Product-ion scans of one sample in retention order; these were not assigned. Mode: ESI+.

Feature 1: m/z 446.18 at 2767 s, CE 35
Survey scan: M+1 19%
+++ [40-100%]: 272.154; 346.194
++ [10-40%]: 428.308
+ [0-10%]: 206.119; 226.120; 244.160; 254.051; 266.184; 300.152; 327.706; 328.321; 410.388; 427.399

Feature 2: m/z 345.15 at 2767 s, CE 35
+++ [40-100%]: 183.016; 327.159
++ [10-40%]: 144.975; 165.068; 201.028; 291.041; 299.127; 300.104; 308.926; 324.735; 328.405
+ [0-10%]: 126.941; 137.012; 257.215; 281.185; 301.151

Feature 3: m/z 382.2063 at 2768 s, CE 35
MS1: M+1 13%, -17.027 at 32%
+++ [40-100%]: 348.226; 365.234
++ [10-40%]: 292.798; 312.193; 347.406; 366.085
+ [0-10%]: 202.230; 211.232; 220.943; 303.092; 322.027; 323.116; 330.398; 337.328; 364.155

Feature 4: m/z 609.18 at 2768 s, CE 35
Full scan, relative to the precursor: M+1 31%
+++ [40-100%]: 463.123; 464.105
+ [0-10%]: 301.149; 302.236

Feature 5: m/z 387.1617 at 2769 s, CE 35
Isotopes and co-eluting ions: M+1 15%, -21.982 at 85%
+++ [40-100%]: 225.074; 327.230; 369.195
++ [10-40%]: 297.204
+ [0-10%]: 184.940; 267.222; 282.258; 283.332; 309.314; 324.181; 351.293; 357.086; 370.274

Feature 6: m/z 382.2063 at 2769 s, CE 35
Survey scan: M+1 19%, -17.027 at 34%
+++ [40-100%]: 348.193; 365.102
++ [10-40%]: 347.416; 365.941
+ [0-10%]: 185.072; 196.075; 262.916; 281.271; 282.006; 293.219; 295.021; 301.150; 306.698; 312.228; 321.924; 324.195; 325.307; 327.175; 329.112; 337.118; 339.109; 342.121; 346.154; 353.412; 356.089; 362.035; 369.191; 374.213

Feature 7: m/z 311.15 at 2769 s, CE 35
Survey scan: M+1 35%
+++ [40-100%]: 293.160
++ [10-40%]: 247.159; 279.120
+ [0-10%]: 108.976; 139.058; 149.023; 162.993; 185.017; 201.097; 217.033; 219.101; 229.247; 235.137; 251.134; 257.090; 265.183; 275.254; 283.200; 296.148

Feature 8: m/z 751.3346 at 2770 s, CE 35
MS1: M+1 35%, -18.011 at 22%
+++ [40-100%]: 387.270; 418.919; 589.148; 676.450; 732.991
++ [10-40%]: 369.070; 401.407; 402.978; 416.237; 428.203; 462.287; 477.394; 488.594; 517.512; 549.067; 571.354; 656.745; 660.980; 662.392; 689.414; 690.840; 691.456; 707.607; 715.045
+ [0-10%]: 442.916; 625.559

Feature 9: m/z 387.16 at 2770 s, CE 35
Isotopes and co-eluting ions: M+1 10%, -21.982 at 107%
+++ [40-100%]: 225.037; 327.177; 369.169
++ [10-40%]: 297.234
+ [0-10%]: 226.176; 267.253; 282.179; 283.246; 296.094; 328.200; 341.656; 351.122; 370.423

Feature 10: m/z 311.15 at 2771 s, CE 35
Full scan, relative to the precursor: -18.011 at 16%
+++ [40-100%]: 293.156
++ [10-40%]: 185.062; 247.138; 279.176
+ [0-10%]: 109.000; 122.995; 137.049; 139.126; 148.887; 162.920; 187.076; 201.110; 217.143; 219.161; 229.189; 251.134; 265.077; 275.177; 283.249; 296.098

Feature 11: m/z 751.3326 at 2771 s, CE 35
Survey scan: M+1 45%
+++ [40-100%]: 731.971; 733.288; 735.419
++ [10-40%]: 419.136; 456.978; 505.125; 513.487; 589.423; 607.576
+ [0-10%]: 317.375; 387.295; 415.154; 650.119; 705.742

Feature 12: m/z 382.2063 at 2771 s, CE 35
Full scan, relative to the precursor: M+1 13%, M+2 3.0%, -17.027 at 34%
+++ [40-100%]: 348.206; 365.222
++ [10-40%]: 237.229; 312.152; 337.320; 339.093; 347.091; 362.878; 366.175
+ [0-10%]: 167.202; 174.171; 200.095; 203.211; 221.235; 240.040; 264.083; 267.098; 293.162; 302.319; 303.048; 310.991; 321.087; 322.756; 327.091; 329.689; 351.241; 358.785; 373.954

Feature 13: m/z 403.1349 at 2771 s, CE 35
+++ [40-100%]: 367.170; 385.299
++ [10-40%]: 197.881; 259.058; 275.177; 301.022; 313.088; 324.023; 328.862; 330.907; 344.117; 357.350; 366.110; 370.828; 372.014; 375.035; 384.375; 393.656
+ [0-10%]: 133.993; 250.197; 269.187; 277.122; 310.839; 330.195; 338.199; 349.269; 368.166; 386.243

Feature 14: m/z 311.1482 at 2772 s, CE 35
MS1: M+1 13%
+++ [40-100%]: 293.142
++ [10-40%]: 275.253; 279.115
+ [0-10%]: 109.016; 111.106; 149.051; 185.068; 187.038; 217.119; 247.237; 249.905; 252.178; 265.171

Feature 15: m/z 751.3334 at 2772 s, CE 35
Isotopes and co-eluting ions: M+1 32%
+++ [40-100%]: 387.279; 589.208; 726.848; 733.158
++ [10-40%]: 257.018; 297.151; 389.024; 419.147; 498.762; 571.042; 631.069; 662.281; 673.000; 685.065; 691.440; 693.477; 697.022; 707.077; 715.206; 722.597; 739.571
+ [0-10%]: 383.403; 399.085; 515.307; 540.670; 557.954; 707.691; 738.586

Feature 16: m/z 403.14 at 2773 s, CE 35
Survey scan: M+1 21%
+++ [40-100%]: 385.121
++ [10-40%]: 303.341; 315.208; 329.152; 341.401; 367.708; 371.018; 385.832; 394.424
+ [0-10%]: 166.999; 178.108; 213.172; 223.094; 235.965; 241.180; 242.933; 247.168; 253.879; 255.931; 265.299; 274.181; 275.107; 300.988; 331.154; 349.023; 357.295; 359.166; 368.311

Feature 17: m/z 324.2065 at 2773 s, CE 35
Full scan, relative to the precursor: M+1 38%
+++ [40-100%]: 268.217
+ [0-10%]: 212.207; 241.046; 306.209

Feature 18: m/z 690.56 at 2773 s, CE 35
+++ [40-100%]: 672.361
++ [10-40%]: 340.299; 467.666; 546.056; 558.044; 563.997; 570.204; 630.509; 632.278; 637.452; 646.690; 673.514
+ [0-10%]: 369.864; 428.226; 496.802; 510.370; 521.582; 527.888; 529.479; 543.457; 585.390; 590.303; 591.915; 601.343; 624.215; 642.635; 644.284; 645.930

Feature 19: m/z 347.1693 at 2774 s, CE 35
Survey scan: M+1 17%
+++ [40-100%]: 184.994; 202.901; 293.146; 311.069; 329.098
++ [10-40%]: 127.031; 274.117; 330.180
+ [0-10%]: 229.206; 238.102; 241.238; 256.245; 265.205; 270.087; 275.184; 283.233; 301.105; 316.340

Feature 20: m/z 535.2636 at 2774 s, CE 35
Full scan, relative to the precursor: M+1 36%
+++ [40-100%]: 517.234
++ [10-40%]: 373.289; 462.396; 481.296; 499.259
+ [0-10%]: 327.144; 444.383; 482.478; 500.333; 518.362

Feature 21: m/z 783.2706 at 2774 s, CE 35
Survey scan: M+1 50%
+++ [40-100%]: 419.117
++ [10-40%]: 299.149; 358.959; 621.047; 722.988; 765.194
+ [0-10%]: 253.032; 257.273; 271.261; 281.249; 283.307; 316.947; 328.935; 341.320; 383.107; 400.924; 561.087; 602.717; 603.333; 609.238; 620.424; 625.782; 714.822; 747.060; 750.495; 755.919

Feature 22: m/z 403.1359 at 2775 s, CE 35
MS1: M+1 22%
+++ [40-100%]: 385.282
++ [10-40%]: 215.081; 241.036; 275.175; 357.403; 367.342; 384.173
+ [0-10%]: 136.892; 198.194; 213.103; 239.959; 259.180; 273.034; 292.837; 295.038; 299.086; 305.229; 323.917; 330.181; 331.189; 339.963; 343.013; 356.376; 358.218; 372.895; 375.986; 386.220; 393.442

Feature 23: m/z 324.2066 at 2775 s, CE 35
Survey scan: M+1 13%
+++ [40-100%]: 268.135
+ [0-10%]: 212.064

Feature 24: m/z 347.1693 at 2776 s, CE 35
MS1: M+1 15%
+++ [40-100%]: 185.033; 202.934; 293.055; 329.129
++ [10-40%]: 126.938; 270.205; 274.183; 311.100; 330.231
+ [0-10%]: 229.125; 238.100; 256.168; 265.221; 269.297; 275.193; 283.326; 301.210; 318.997

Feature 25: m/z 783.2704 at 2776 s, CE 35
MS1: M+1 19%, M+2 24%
+++ [40-100%]: 419.180
++ [10-40%]: 299.232; 359.006; 621.096; 662.908; 722.851; 765.261
+ [0-10%]: 257.037; 271.265; 370.830; 383.213; 389.071; 401.052; 559.196; 602.937; 693.059; 737.472; 746.886; 747.638; 760.949; 764.537

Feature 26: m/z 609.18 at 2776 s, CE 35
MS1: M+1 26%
+++ [40-100%]: 464.129; 465.174
++ [10-40%]: 463.161
+ [0-10%]: 301.319; 302.149; 303.103; 448.821; 592.469; 593.407

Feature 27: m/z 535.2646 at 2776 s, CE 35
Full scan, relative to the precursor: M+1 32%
+++ [40-100%]: 517.376
++ [10-40%]: 373.276; 481.399; 499.375
+ [0-10%]: 356.326; 415.217; 462.394; 464.058; 500.263; 518.384

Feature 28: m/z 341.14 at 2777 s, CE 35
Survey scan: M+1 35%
+++ [40-100%]: 323.097
++ [10-40%]: 239.039; 279.251; 295.162; 311.226
+ [0-10%]: 147.023; 174.789; 177.142; 209.219; 238.157; 251.110; 252.218; 266.888; 281.299; 297.124; 305.319

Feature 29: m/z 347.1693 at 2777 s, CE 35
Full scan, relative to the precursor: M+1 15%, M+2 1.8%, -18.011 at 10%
+++ [40-100%]: 185.037; 202.918; 311.123; 329.109
++ [10-40%]: 126.959; 229.132; 256.180; 270.156; 274.175; 293.129; 330.223
+ [0-10%]: 215.146; 238.195; 257.210; 275.098; 283.238; 301.188

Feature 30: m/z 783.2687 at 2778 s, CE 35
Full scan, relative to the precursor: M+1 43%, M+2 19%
+++ [40-100%]: 419.129
++ [10-40%]: 299.157; 358.894; 621.128; 723.157; 765.306
+ [0-10%]: 239.024; 257.093; 281.079; 317.040; 329.080; 340.973; 401.188; 603.204; 663.256; 693.120; 722.097; 751.942; 769.571

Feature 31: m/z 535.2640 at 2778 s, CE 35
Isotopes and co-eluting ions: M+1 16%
+++ [40-100%]: 499.263; 517.274
++ [10-40%]: 373.317; 481.222
+ [0-10%]: 356.263; 415.174; 462.358; 463.341; 482.324; 500.357; 518.300

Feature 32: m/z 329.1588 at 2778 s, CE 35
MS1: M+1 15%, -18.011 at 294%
+++ [40-100%]: 311.089
++ [10-40%]: 167.045; 185.026; 293.181
+ [0-10%]: 98.909; 126.978; 139.154; 149.154; 165.150; 214.830; 227.023; 252.903; 257.303; 285.266; 298.989; 301.017; 320.174

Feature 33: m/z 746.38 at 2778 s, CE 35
+++ [40-100%]: 728.227
++ [10-40%]: 438.052; 536.089; 563.904; 582.303; 584.278; 600.304; 608.576; 626.368; 664.649; 665.398; 684.003; 686.087; 702.126; 715.231
+ [0-10%]: 365.112; 402.447; 404.062; 553.336; 566.470; 625.586; 628.434; 642.418; 655.995; 676.882; 716.272; 733.938; 736.906

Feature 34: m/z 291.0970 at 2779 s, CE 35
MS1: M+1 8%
+++ [40-100%]: 273.056
++ [10-40%]: 245.049
+ [0-10%]: 188.040; 229.165; 247.123

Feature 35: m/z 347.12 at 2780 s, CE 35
+++ [40-100%]: 185.072; 202.922; 293.146; 329.117
++ [10-40%]: 229.180; 256.124; 270.245; 274.115; 311.181; 330.245
+ [0-10%]: 126.962; 238.054; 259.153; 265.142; 269.165; 283.162; 301.145

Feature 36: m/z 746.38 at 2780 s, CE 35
+++ [40-100%]: 377.276; 557.399; 601.561; 626.598; 719.334; 728.419
++ [10-40%]: 234.287; 356.114; 382.348; 400.058; 401.253; 461.510; 566.358; 584.345; 688.994; 710.230; 718.169; 725.924; 729.190
+ [0-10%]: 515.850; 553.857; 578.476; 608.923; 686.112

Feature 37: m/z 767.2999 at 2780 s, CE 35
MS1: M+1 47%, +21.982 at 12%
+++ [40-100%]: 605.150; 647.202; 707.325
++ [10-40%]: 403.173; 545.180
+ [0-10%]: 283.063; 301.056; 312.963; 343.138; 419.150; 443.285; 485.158; 587.279; 677.320; 731.339; 748.916; 749.631; 755.278

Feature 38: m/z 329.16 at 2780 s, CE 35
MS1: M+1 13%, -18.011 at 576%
+++ [40-100%]: 311.085
++ [10-40%]: 167.035; 184.982; 293.042
+ [0-10%]: 121.051; 126.896; 138.993; 227.176; 250.923; 252.823; 275.136; 283.076; 311.905

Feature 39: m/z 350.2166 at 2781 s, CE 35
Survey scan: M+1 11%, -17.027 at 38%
+++ [40-100%]: 153.119; 314.968; 333.318
++ [10-40%]: 114.989; 168.926; 171.053; 188.178; 189.783; 207.069; 209.042; 219.955; 230.169; 247.004; 251.135; 259.993; 283.022; 292.318; 296.005; 300.087; 301.127; 303.030; 304.055; 313.753; 341.914
+ [0-10%]: 204.038; 242.952; 268.302; 272.227

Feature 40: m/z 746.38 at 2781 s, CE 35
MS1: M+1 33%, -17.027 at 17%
+++ [40-100%]: 584.342; 685.318; 728.238; 729.471; 738.076
++ [10-40%]: 566.289; 626.438; 675.506; 716.102
+ [0-10%]: 250.086; 353.433; 454.323; 461.403; 492.481; 529.365; 585.867; 596.105; 602.376; 609.224; 621.812; 625.528; 642.518; 663.895; 678.026; 683.391; 690.313; 692.294; 710.794

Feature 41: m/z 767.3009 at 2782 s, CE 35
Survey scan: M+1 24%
+++ [40-100%]: 605.265; 647.242; 707.238
++ [10-40%]: 403.147; 545.160
+ [0-10%]: 283.120; 342.956; 443.365; 485.135; 583.350; 587.094; 677.013; 677.639; 748.670; 749.610

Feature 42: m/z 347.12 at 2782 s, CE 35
+++ [40-100%]: 185.070; 329.122
++ [10-40%]: 202.861; 256.173; 270.203; 274.063; 293.217; 311.121; 330.150
+ [0-10%]: 126.902; 144.130; 215.050; 229.166; 238.035; 247.232; 268.916; 275.289; 283.331; 301.199; 312.079

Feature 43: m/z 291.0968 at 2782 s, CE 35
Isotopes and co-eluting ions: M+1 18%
+++ [40-100%]: 273.069
++ [10-40%]: 245.073
+ [0-10%]: 187.973; 229.082; 247.085

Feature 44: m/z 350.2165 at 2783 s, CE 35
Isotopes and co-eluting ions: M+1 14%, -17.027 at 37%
+++ [40-100%]: 332.370; 333.206
++ [10-40%]: 170.889; 182.188; 186.199; 260.109; 301.104; 314.388
+ [0-10%]: 162.104; 206.763; 215.158; 225.167; 262.104; 268.933; 283.275; 291.185; 294.157; 304.036; 305.180; 307.230; 308.036; 318.883; 323.027; 341.671

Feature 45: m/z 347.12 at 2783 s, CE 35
+++ [40-100%]: 185.021; 329.121
++ [10-40%]: 202.972; 229.170; 256.179; 270.159; 274.085; 293.090; 301.200; 311.122; 330.204
+ [0-10%]: 127.004; 215.123; 238.199; 241.180; 259.094; 269.109; 271.204; 275.088; 283.146; 312.167

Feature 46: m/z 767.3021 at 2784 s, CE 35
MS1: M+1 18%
+++ [40-100%]: 605.200; 647.178; 707.201
++ [10-40%]: 343.200; 403.245; 419.031; 545.231; 735.376; 749.335
+ [0-10%]: 283.122; 300.938; 313.240; 331.117; 417.414; 443.454; 444.663; 485.099; 587.235; 731.281; 732.131

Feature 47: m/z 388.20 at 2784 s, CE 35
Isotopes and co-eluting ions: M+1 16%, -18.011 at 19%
+++ [40-100%]: 327.238; 328.187; 370.253
++ [10-40%]: 126.029; 168.070; 185.084; 225.074; 226.077; 287.253; 297.226; 298.270; 310.238; 352.151; 369.209
+ [0-10%]: 150.054; 186.074; 203.158; 204.175; 227.133; 267.146; 269.168; 292.365; 329.265; 330.275; 334.129; 358.173; 371.283

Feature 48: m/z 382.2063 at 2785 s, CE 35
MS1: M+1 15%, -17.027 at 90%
+++ [40-100%]: 347.010; 364.842
++ [10-40%]: 292.155; 311.231
+ [0-10%]: 310.185; 338.344; 363.199

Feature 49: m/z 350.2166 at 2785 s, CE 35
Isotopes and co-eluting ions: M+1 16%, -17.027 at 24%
+++ [40-100%]: 332.127; 332.956
++ [10-40%]: 153.063; 170.865; 301.041
+ [0-10%]: 164.157; 185.208; 201.161; 207.207; 209.086; 229.049; 256.937; 260.933; 275.000; 276.003; 278.941; 281.187; 282.137; 285.168; 290.311; 294.153; 296.024; 305.949; 314.186; 314.968; 340.967

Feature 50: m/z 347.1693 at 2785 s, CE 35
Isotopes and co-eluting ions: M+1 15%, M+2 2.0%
+++ [40-100%]: 330.139
++ [10-40%]: 185.050; 186.067; 202.815; 203.867; 257.021; 271.135; 275.144; 294.121; 302.258; 312.132; 331.089
+ [0-10%]: 126.986; 127.949; 230.216; 231.055; 239.077; 241.988; 258.066; 260.171; 267.850; 270.060; 274.280; 284.171; 289.185; 313.184

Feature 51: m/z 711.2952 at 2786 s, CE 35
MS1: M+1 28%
+++ [40-100%]: 347.302; 549.359; 629.799; 692.512; 693.278
++ [10-40%]: 210.147; 318.975; 386.727; 401.221; 420.072; 428.256; 462.793; 502.407; 531.370; 591.456; 667.468; 681.649
+ [0-10%]: 237.915; 274.079; 301.237; 329.924; 445.219; 483.354; 534.219; 597.245; 608.431; 640.161; 694.049

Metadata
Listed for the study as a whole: food metagenome, blank sample
Instrument: LTQ-FT (Thermo Fisher Scientific)
Sample: organism: food metagenome; food: Honey
Study: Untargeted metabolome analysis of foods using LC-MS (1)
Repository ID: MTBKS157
